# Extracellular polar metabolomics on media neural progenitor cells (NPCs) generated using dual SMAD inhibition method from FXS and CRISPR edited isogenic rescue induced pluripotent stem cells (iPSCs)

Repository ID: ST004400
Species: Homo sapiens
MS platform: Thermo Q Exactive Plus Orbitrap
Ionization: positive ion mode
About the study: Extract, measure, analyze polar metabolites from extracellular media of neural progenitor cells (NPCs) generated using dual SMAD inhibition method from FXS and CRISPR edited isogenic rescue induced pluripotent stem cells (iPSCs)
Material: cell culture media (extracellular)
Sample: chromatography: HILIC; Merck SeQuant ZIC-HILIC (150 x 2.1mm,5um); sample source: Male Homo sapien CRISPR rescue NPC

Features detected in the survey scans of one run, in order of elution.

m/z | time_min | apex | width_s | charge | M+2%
156.097 | 7.90 | 3.8e5 | 7 | - | -
156.060 | 7.90 | 3.3e5 | 9 | - | -
189.113 | 7.90 | 2.6e5 | 20 | - | -
156.138 | 7.90 | 2.4e5 | 13 | - | -
154.086 | 7.90 | 1.6e5 | 64 | - | -
227.129 | 7.90 | 1.5e5 | 13 | - | -
163.079 | 7.90 | 1.5e5 | 28 | - | -
142.106 | 7.90 | 1.5e5 | 24 | - | -
239.160 | 7.90 | 1.4e5 | 23 | - | -
204.113 | 7.90 | 1.4e5 | 20 | - | -
262.077 | 7.90 | 1.3e5 | 13 | - | -
322.098 | 7.90 | 1.2e5 | 13 | - | -
164.128 | 7.90 | 1.1e5 | 10 | - | -
134.118 | 7.90 | 1.0e5 | 28 | - | -
112.059 | 7.93 | 4.0e5 | 16 | - | -
158.129 | 7.93 | 4.0e5 | 30 | - | -
247.106 | 7.93 | 2.1e5 | 60 | - | -
209.033 | 7.93 | 1.9e5 | 20 | - | -
367.065 | 7.93 | 1.7e5 | 13 | - | -
118.134 | 7.93 | 1.6e5 | 91 | - | -
196.108 | 7.93 | 1.5e5 | 21 | - | -
184.108 | 7.93 | 1.3e5 | 7 | - | -
191.081 | 7.93 | 1.2e5 | 57 | - | -
222.123 | 7.93 | 1.2e5 | 24 | - | -
167.101 | 7.93 | 1.1e5 | 10 | - | -
155.045 | 7.93 | 1.1e5 | 9 | - | -
70.066 | 7.95 | 5.5e5 | 114 | - | -
154.097 | 7.95 | 4.6e5 | 20 | - | -
296.020 | 7.95 | 2.6e5 | 7 | - | -
170.033 | 7.95 | 2.1e5 | 10 | - | -
192.077 | 7.95 | 1.9e5 | 11 | - | -
218.092 | 7.95 | 1.9e5 | 18 | - | -
152.082 | 7.95 | 1.7e5 | 17 | - | -
300.155 | 7.95 | 1.5e5 | 30 | - | -
236.103 | 7.95 | 1.2e5 | 16 | - | -
103.123 | 7.95 | 1.1e5 | 30 | - | -
142.050 | 7.95 | 1.1e5 | 27 | - | -
236.091 | 7.95 | 9.9e4 | 10 | - | -
175.097 | 7.95 | 9.0e4 | 11 | - | -
230.102 | 7.95 | 8.4e4 | 30 | - | -
308.091 | 7.97 | 5.8e5 | 48 | - | -
133.074 | 7.97 | 3.5e5 | 10 | - | -
211.552 | 7.97 | 1.5e5 | 6 | - | -
172.097 | 7.97 | 1.3e5 | 38 | - | -
241.013 | 7.97 | 1.2e5 | 6 | - | -
143.019 | 8.00 | 3.3e5 | 11 | - | -
239.032 | 8.00 | 2.9e5 | 7 | - | -
435.057 | 8.00 | 2.6e5 | 11 | - | -
390.105 | 8.00 | 2.3e5 | 23 | - | -
419.079 | 8.00 | 2.1e5 | 9 | - | -
215.556 | 8.00 | 2.0e5 | 6 | - | -
280.043 | 8.00 | 2.0e5 | 24 | - | -
263.061 | 8.00 | 1.7e5 | 7 | - | -
172.045 | 8.00 | 1.6e5 | 6 | - | -
293.071 | 8.00 | 1.5e5 | 6 | - | -
91.054 | 8.00 | 1.2e5 | 6 | - | -
213.072 | 8.00 | 1.1e5 | 10 | - | -
253.023 | 8.00 | 9.8e4 | 14 | - | -
151.039 | 8.02 | 5.8e5 | 10 | - | -
280.091 | 8.02 | 4.4e5 | 10 | - | -
140.002 | 8.02 | 4.4e5 | 18 | - | -
184.045 | 8.02 | 4.2e5 | 13 | - | -
124.024 | 8.02 | 3.8e5 | 17 | - | -
296.066 | 8.02 | 3.1e5 | 13 | - | -
136.048 | 8.02 | 2.4e5 | 10 | - | -
282.087 | 8.02 | 2.3e5 | 9 | - | -
239.016 | 8.02 | 2.1e5 | 7 | - | -
244.079 | 8.02 | 1.9e5 | 21 | - | -
102.034 | 8.02 | 1.9e5 | 7 | - | -
154.059 | 8.02 | 1.4e5 | 10 | - | -
386.145 | 8.02 | 1.4e5 | 31 | - | -
232.040 | 8.02 | 1.4e5 | 18 | - | -
144.102 | 8.02 | 1.1e5 | 9 | - | -
143.050 | 8.02 | 1.1e5 | 9 | - | -
211.029 | 8.02 | 1.1e5 | 16 | - | -
208.108 | 8.02 | 9.7e4 | 30 | - | -
140.986 | 8.02 | 9.5e4 | 9 | - | -
349.109 | 8.04 | 4.2e5 | 11 | - | -
130.069 | 8.04 | 2.7e5 | 11 | - | -
97.029 | 8.04 | 2.3e5 | 38 | - | -
132.149 | 8.04 | 2.3e5 | 135 | - | -
469.079 | 8.04 | 2.2e5 | 11 | - | -
268.186 | 8.04 | 2.2e5 | 26 | - | -
229.067 | 8.04 | 1.6e5 | 7 | - | -
161.128 | 8.04 | 1.5e5 | 23 | - | -
128.090 | 8.04 | 1.5e5 | 28 | - | -
216.066 | 8.04 | 1.3e5 | 11 | - | -
231.181 | 8.04 | 1.1e5 | 16 | - | -
146.129 | 8.04 | 1.0e5 | 27 | - | -
189.160 | 8.04 | 1.0e5 | 17 | - | -
315.107 | 8.04 | 1.0e5 | 7 | - | -
183.047 | 8.07 | 3.9e5 | 6 | - | -
198.097 | 8.07 | 3.6e5 | 16 | - | -
181.028 | 8.07 | 2.7e5 | 21 | - | -
225.144 | 8.07 | 2.5e5 | 41 | - | -
254.102 | 8.07 | 1.9e5 | 35 | - | -
228.134 | 8.07 | 1.3e5 | 13 | - | -
266.171 | 8.07 | 1.2e5 | 17 | - | -
163.060 | 8.07 | 1.2e5 | 11 | - | -
255.155 | 8.09 | 2.4e5 | 45 | - | -
365.086 | 8.09 | 2.3e5 | 11 | - | -
127.039 | 8.09 | 2.2e5 | 20 | - | -
186.076 | 8.09 | 1.4e5 | 53 | - | -
294.202 | 8.12 | 3.0e5 | 65 | - | -
145.049 | 8.12 | 2.4e5 | 28 | - | -
483.153 | 8.12 | 2.3e5 | 18 | - | -
146.165 | 8.14 | 5.8e5 | 181 | - | -
130.040 | 8.14 | 5.2e5 | 7 | - | -
181.097 | 8.14 | 4.0e5 | 70 | - | -
225.087 | 8.14 | 3.4e5 | 8 | - | -
130.033 | 8.14 | 3.4e5 | 14 | - | -
185.092 | 8.14 | 2.9e5 | 43 | - | -
300.119 | 8.14 | 2.7e5 | 10 | - | -
142.134 | 8.14 | 2.6e5 | 68 | - | -
129.139 | 8.14 | 2.4e5 | 59 | - | -
265.139 | 8.14 | 2.3e5 | 10 | - | -
445.164 | 8.14 | 2.1e5 | 14 | - | -
189.087 | 8.14 | 1.9e5 | 10 | - | -
236.091 | 8.14 | 1.7e5 | 34 | - | -
331.111 | 8.16 | 5.9e5 | 10 | - | -
147.086 | 8.16 | 5.7e5 | 11 | - | -
229.118 | 8.16 | 4.2e5 | 18 | - | -
316.117 | 8.16 | 3.8e5 | 17 | - | -
358.218 | 8.16 | 2.7e5 | 55 | - | -
215.102 | 8.16 | 2.2e5 | 34 | - | -
347.084 | 8.16 | 2.1e5 | 7 | - | -
357.107 | 8.16 | 1.9e5 | 10 | - | -
112.112 | 8.16 | 1.5e5 | 30 | - | -
147.103 | 8.16 | 1.3e5 | 14 | - | -
130.097 | 8.19 | 5.4e5 | 13 | - | -
112.076 | 8.19 | 4.0e5 | 10 | - | -
114.055 | 8.19 | 3.4e5 | 75 | - | -
95.013 | 8.19 | 2.8e5 | 10 | - | -
277.166 | 8.19 | 2.6e5 | 14 | - | -
293.145 | 8.19 | 2.4e5 | 13 | - | -
147.097 | 8.19 | 2.4e5 | 8 | - | -
252.134 | 8.19 | 2.3e5 | 11 | - | -
147.047 | 8.19 | 1.4e5 | 8 | - | -
193.058 | 8.19 | 1.1e5 | 6 | - | -
140.071 | 8.21 | 5.7e5 | 17 | - | -
477.161 | 8.21 | 3.8e5 | 14 | - | -
295.176 | 8.21 | 3.4e5 | 16 | - | -
313.186 | 8.21 | 3.1e5 | 14 | - | -
152.051 | 8.21 | 2.7e5 | 14 | - | -
167.081 | 8.21 | 2.7e5 | 63 | - | -
184.073 | 8.21 | 2.2e5 | 11 | - | -
81.034 | 8.21 | 2.2e5 | 11 | - | -
84.053 | 8.21 | 2.1e5 | 10 | - | -
84.069 | 8.21 | 2.0e5 | 11 | - | -
651.203 | 8.21 | 1.8e5 | 14 | - | -
84.039 | 8.21 | 1.8e5 | 10 | - | -
358.065 | 8.21 | 1.7e5 | 8 | - | -
105.045 | 8.21 | 1.6e5 | 45 | - | -
339.166 | 8.21 | 1.5e5 | 11 | - | -
125.107 | 8.21 | 1.4e5 | 31 | - | -
187.030 | 8.21 | 1.4e5 | 16 | - | -
79.042 | 8.23 | 5.8e5 | 14 | - | -
83.050 | 8.23 | 5.4e5 | 7 | - | -
210.072 | 8.23 | 5.3e5 | 21 | - | -
461.183 | 8.23 | 5.1e5 | 13 | - | -
107.061 | 8.23 | 3.5e5 | 20 | - | -
358.164 | 8.23 | 2.9e5 | 11 | - | -
82.066 | 8.23 | 2.8e5 | 24 | - | -
129.055 | 8.23 | 2.6e5 | 13 | - | -
187.108 | 8.23 | 2.4e5 | 63 | - | -
317.112 | 8.23 | 2.3e5 | 18 | - | -
94.065 | 8.23 | 2.1e5 | 18 | - | -
317.103 | 8.23 | 1.8e5 | 18 | - | -
108.045 | 8.23 | 1.5e5 | 73 | - | -
136.076 | 8.23 | 1.1e5 | 37 | - | -
109.076 | 8.26 | 5.3e5 | 48 | - | -
111.044 | 8.26 | 4.9e5 | 17 | - | -
236.139 | 8.26 | 4.5e5 | 16 | - | -
165.102 | 8.26 | 3.9e5 | 41 | - | -
191.186 | 8.26 | 3.7e5 | 64 | - | -
264.191 | 8.26 | 3.3e5 | 100 | - | -
156.113 | 8.26 | 3.3e5 | 33 | - | -
664.115 | 8.26 | 3.2e5 | 11 | - | -
240.134 | 8.26 | 2.9e5 | 11 | - | -
257.113 | 8.26 | 2.5e5 | 33 | - | -
123.092 | 8.26 | 2.5e5 | 37 | - | -
505.147 | 8.26 | 2.4e5 | 16 | - | -
199.108 | 8.26 | 2.3e5 | 54 | - | -
226.049 | 8.26 | 2.3e5 | 21 | - | -
254.149 | 8.26 | 2.2e5 | 14 | - | -
222.123 | 8.26 | 1.8e5 | 16 | - | -
161.128 | 8.26 | 1.3e5 | 44 | - | -
146.092 | 8.28 | 5.9e5 | 10 | - | -
210.124 | 8.28 | 4.3e5 | 28 | - | -
196.144 | 8.28 | 3.9e5 | 14 | - | -
253.166 | 8.28 | 2.3e5 | 13 | - | -
499.130 | 8.28 | 1.9e5 | 7 | - | -
315.127 | 8.28 | 1.9e5 | 16 | - | -
266.149 | 8.28 | 1.6e5 | 21 | - | -
249.144 | 8.28 | 1.2e5 | 24 | - | -
168.069 | 8.30 | 5.9e5 | 62 | - | -
116.034 | 8.30 | 3.3e5 | 14 | - | -
124.041 | 8.30 | 2.5e5 | 16 | - | -
268.186 | 8.30 | 2.4e5 | 34 | - | -
237.123 | 8.30 | 2.2e5 | 30 | - | -
203.223 | 8.30 | 1.4e5 | 57 | - | -
127.039 | 8.30 | 1.4e5 | 20 | - | -
227.102 | 8.30 | 1.2e5 | 20 | - | -
225.053 | 8.33 | 3.6e5 | 18 | - | -
160.181 | 8.33 | 2.1e5 | 38 | - | -
164.070 | 8.33 | 1.2e5 | 21 | - | -
74.024 | 8.33 | 1.1e5 | 11 | - | -
209.092 | 8.35 | 1.8e5 | 27 | - | -
511.162 | 8.35 | 1.7e5 | 7 | - | -
146.129 | 8.35 | 1.5e5 | 90 | - | -
239.160 | 8.35 | 1.5e5 | 34 | - | -
200.092 | 8.35 | 1.4e5 | 19 | - | -
145.050 | 8.35 | 1.3e5 | 14 | - | -
118.065 | 8.35 | 1.1e5 | 24 | - | -
238.176 | 8.35 | 9.3e4 | 40 | - | -
239.102 | 8.38 | 5.0e5 | 10 | - | -
273.108 | 8.38 | 3.2e5 | 31 | - | -
155.043 | 8.38 | 3.1e5 | 11 | - | -
301.099 | 8.38 | 2.7e5 | 11 | - | -
183.113 | 8.38 | 2.6e5 | 96 | - | -
238.071 | 8.38 | 1.8e5 | 27 | - | -
250.176 | 8.38 | 1.6e5 | 30 | - | -
213.087 | 8.38 | 1.3e5 | 17 | - | -
234.123 | 8.38 | 1.2e5 | 21 | - | -
185.128 | 8.38 | 1.2e5 | 44 | - | -
239.149 | 8.38 | 1.1e5 | 66 | - | -
322.140 | 8.38 | 9.5e4 | 10 | - | -
339.373 | 8.38 | 8.4e4 | 13 | - | -
323.081 | 8.40 | 1.4e5 | 13 | - | -
145.076 | 8.40 | 8.6e4 | 17 | - | -
222.116 | 8.40 | 8.2e4 | 7 | - | -
298.197 | 8.40 | 8.1e4 | 24 | - | -
122.060 | 8.40 | 8.1e4 | 32 | - | -
360.149 | 8.42 | 1.8e5 | 16 | - | -
183.076 | 8.42 | 1.2e5 | 23 | - | -
165.051 | 8.42 | 7.6e4 | 11 | - | -
163.144 | 8.42 | 6.7e4 | 45 | - | -
139.087 | 8.45 | 3.6e5 | 126 | - | -
179.118 | 8.45 | 3.4e5 | 56 | - | -
177.025 | 8.45 | 2.1e5 | 13 | - | -
219.113 | 8.45 | 1.5e5 | 20 | - | -
179.081 | 8.45 | 1.2e5 | 43 | - | -
148.133 | 8.45 | 1.2e5 | 11 | - | -
196.057 | 8.45 | 1.0e5 | 10 | - | -
218.081 | 8.45 | 9.1e4 | 13 | - | -
214.099 | 8.45 | 8.2e4 | 24 | - | -
248.139 | 8.45 | 7.9e4 | 29 | - | -
174.160 | 8.45 | 7.5e4 | 91 | - | -
180.065 | 8.45 | 6.9e4 | 10 | - | -
192.113 | 8.47 | 2.5e5 | 90 | - | -
195.076 | 8.47 | 2.2e5 | 20 | - | -
175.086 | 8.47 | 2.1e5 | 29 | - | -
219.076 | 8.47 | 1.6e5 | 20 | - | -
163.086 | 8.47 | 1.5e5 | 33 | - | -
228.134 | 8.47 | 1.3e5 | 20 | - | -
142.086 | 8.47 | 9.4e4 | 49 | - | -
194.081 | 8.47 | 6.1e4 | 11 | - | -
124.041 | 8.49 | 2.7e5 | 19 | - | -
184.108 | 8.49 | 1.2e5 | 33 | - | -
118.082 | 8.49 | 1.0e5 | 16 | - | -
253.118 | 8.49 | 8.8e4 | 10 | - | -
235.107 | 8.49 | 8.1e4 | 47 | - | -
136.097 | 8.49 | 7.9e4 | 148 | - | -
236.103 | 8.49 | 7.5e4 | 11 | - | -
237.087 | 8.52 | 4.9e5 | 29 | - | -
197.092 | 8.52 | 1.6e5 | 27 | - | -
191.081 | 8.54 | 1.3e5 | 82 | - | -
204.113 | 8.54 | 8.9e4 | 9 | - | -
118.083 | 8.54 | 7.4e4 | 6 | - | -
150.014 | 8.57 | 2.1e5 | 10 | - | -
255.044 | 8.57 | 1.2e5 | 9 | - | -
198.076 | 8.57 | 7.4e4 | 36 | - | -
150.055 | 8.57 | 7.4e4 | 11 | - | -
172.144 | 8.57 | 6.6e4 | 10 | - | -
71.074 | 8.57 | 5.9e4 | 10 | - | -
180.062 | 8.59 | 2.6e5 | 17 | - | -
245.074 | 8.59 | 2.1e5 | 11 | - | -
233.062 | 8.59 | 1.6e5 | 13 | - | -
196.116 | 8.59 | 1.1e5 | 68 | - | -
87.045 | 8.59 | 1.0e5 | 23 | - | -
236.073 | 8.59 | 9.5e4 | 13 | - | -
103.123 | 8.59 | 9.4e4 | 66 | - | -
169.046 | 8.59 | 8.4e4 | 19 | - | -
212.118 | 8.59 | 8.2e4 | 82 | - | -
237.196 | 8.59 | 7.8e4 | 17 | - | -
268.119 | 8.59 | 6.7e4 | 23 | - | -
195.134 | 8.61 | 1.6e5 | 19 | - | -
203.051 | 8.61 | 9.8e4 | 9 | - | -
316.099 | 8.61 | 8.5e4 | 9 | - | -
119.086 | 8.61 | 8.4e4 | 106 | - | -
119.061 | 8.61 | 8.2e4 | 85 | - | -
147.149 | 8.61 | 7.3e4 | 11 | - | -
142.097 | 8.64 | 2.4e5 | 63 | - | -
316.190 | 8.64 | 1.8e5 | 16 | - | -
183.080 | 8.64 | 1.8e5 | 19 | - | -
297.054 | 8.64 | 1.6e5 | 13 | - | -
291.050 | 8.64 | 1.3e5 | 11 | - | -
118.090 | 8.64 | 1.3e5 | 56 | - | -
125.082 | 8.64 | 1.2e5 | 89 | - | -
153.121 | 8.64 | 9.7e4 | 73 | - | -
159.092 | 8.64 | 8.9e4 | 69 | - | -
218.092 | 8.64 | 8.2e4 | 22 | - | -
128.090 | 8.64 | 7.8e4 | 39 | - | -
212.106 | 8.64 | 6.8e4 | 17 | - | -
137.107 | 8.64 | 6.3e4 | 55 | - | -
76.040 | 8.66 | 4.7e5 | 14 | - | -
275.072 | 8.66 | 3.2e5 | 11 | - | -
135.092 | 8.66 | 1.1e5 | 78 | - | -
248.233 | 8.66 | 1.0e5 | 56 | - | -
200.058 | 8.66 | 7.8e4 | 9 | - | -
93.045 | 8.66 | 7.0e4 | 9 | - | -
315.206 | 8.66 | 6.8e4 | 7 | - | -
317.083 | 8.69 | 3.4e5 | 11 | - | -
333.060 | 8.69 | 1.5e5 | 9 | - | -
226.037 | 8.69 | 1.1e5 | 11 | - | -
231.181 | 8.69 | 1.1e5 | 102 | - | -
170.042 | 8.69 | 8.8e4 | 6 | - | -
112.040 | 8.69 | 6.4e4 | 29 | - | -
192.024 | 8.71 | 3.9e5 | 14 | - | -
339.065 | 8.71 | 2.2e5 | 11 | - | -
222.181 | 8.71 | 1.2e5 | 86 | - | -
227.034 | 8.71 | 1.2e5 | 14 | - | -
211.056 | 8.71 | 1.1e5 | 14 | - | -
355.042 | 8.71 | 7.0e4 | 6 | - | -
312.213 | 8.71 | 6.7e4 | 10 | - | -
170.096 | 8.71 | 6.2e4 | 26 | - | -
190.097 | 8.73 | 1.1e5 | 43 | - | -
179.154 | 8.76 | 5.2e5 | 32 | - | -
250.093 | 8.76 | 5.0e5 | 65 | - | -
159.076 | 8.76 | 1.6e5 | 20 | - | -
256.081 | 8.76 | 1.5e5 | 7 | - | -
166.134 | 8.76 | 1.3e5 | 50 | - | -
240.086 | 8.76 | 1.2e5 | 11 | - | -
184.097 | 8.76 | 6.7e4 | 16 | - | -
207.113 | 8.76 | 6.4e4 | 34 | - | -
210.112 | 8.76 | 6.3e4 | 66 | - | -
158.040 | 8.76 | 6.0e4 | 11 | - | -
71.061 | 8.76 | 5.8e4 | 11 | - | -
178.133 | 8.78 | 3.5e5 | 46 | - | -
170.129 | 8.78 | 3.4e5 | 70 | - | -
152.071 | 8.78 | 2.6e5 | 43 | - | -
141.121 | 8.78 | 2.0e5 | 88 | - | -
180.138 | 8.78 | 1.7e5 | 26 | - | -
91.055 | 8.78 | 1.6e5 | 45 | - | -
121.076 | 8.78 | 1.4e5 | 43 | - | -
249.054 | 8.78 | 1.0e5 | 10 | - | -
176.103 | 8.78 | 9.9e4 | 16 | - | -
168.149 | 8.78 | 9.8e4 | 70 | - | -
158.117 | 8.78 | 9.4e4 | 82 | - | -
142.106 | 8.78 | 9.0e4 | 86 | - | -
187.144 | 8.78 | 8.2e4 | 78 | - | -
261.057 | 8.78 | 4.8e4 | 7 | - | -
332.331 | 8.80 | 2.1e5 | 32 | - | -
303.067 | 8.80 | 8.8e4 | 10 | - | -
339.373 | 8.80 | 7.5e4 | 30 | - | -
87.056 | 8.80 | 7.0e4 | 12 | - | -
325.049 | 8.80 | 7.0e4 | 9 | - | -
116.118 | 8.80 | 5.9e4 | 20 | - | -
116.127 | 8.80 | 4.7e4 | 16 | - | -
178.009 | 8.85 | 3.4e5 | 14 | - | -
156.149 | 8.85 | 9.8e4 | 90 | - | -
157.170 | 8.85 | 6.4e4 | 10 | - | -
200.139 | 8.85 | 6.1e4 | 23 | - | -
161.096 | 8.85 | 5.1e4 | 10 | - | -
75.057 | 8.85 | 4.4e4 | 10 | - | -
148.133 | 8.88 | 1.8e5 | 12 | - | -
73.077 | 8.88 | 1.7e5 | 59 | - | -
197.041 | 8.88 | 1.5e5 | 13 | - | -
289.051 | 8.88 | 1.5e5 | 9 | - | -
311.033 | 8.88 | 1.3e5 | 12 | - | -
130.123 | 8.88 | 1.1e5 | 47 | - | -
116.034 | 8.88 | 7.0e4 | 10 | - | -
254.045 | 8.88 | 6.7e4 | 6 | - | -
208.133 | 8.88 | 6.4e4 | 63 | - | -
139.988 | 8.88 | 6.3e4 | 9 | - | -
202.107 | 8.88 | 5.0e4 | 19 | - | -
163.133 | 8.88 | 4.8e4 | 9 | - | -
118.091 | 8.90 | 1.4e5 | 46 | - | -
222.112 | 8.90 | 1.3e5 | 83 | - | -
219.022 | 8.90 | 1.1e5 | 16 | - | -
213.018 | 8.90 | 1.0e5 | 10 | - | -
167.093 | 8.90 | 7.2e4 | 79 | - | -
198.160 | 8.90 | 5.5e4 | 23 | - | -
220.133 | 8.90 | 5.5e4 | 27 | - | -
124.041 | 8.92 | 3.2e5 | 20 | - | -
210.196 | 8.92 | 1.2e5 | 144 | - | -
198.124 | 8.92 | 1.1e5 | 73 | - | -
230.140 | 8.92 | 1.0e5 | 91 | - | -
161.071 | 8.92 | 8.3e4 | 36 | - | -
180.044 | 8.92 | 6.3e4 | 45 | - | -
176.139 | 8.92 | 5.7e4 | 14 | - | -
114.066 | 8.95 | 5.3e5 | 59 | - | -
146.980 | 8.95 | 2.5e5 | 96 | - | -
163.116 | 8.95 | 7.1e4 | 22 | - | -
147.149 | 8.95 | 7.1e4 | 63 | - | -
199.990 | 8.95 | 6.5e4 | 9 | - | -
130.134 | 8.95 | 5.8e4 | 23 | - | -
209.128 | 8.95 | 5.4e4 | 10 | - | -
217.988 | 8.95 | 5.3e4 | 6 | - | -
205.097 | 8.95 | 5.0e4 | 20 | - | -
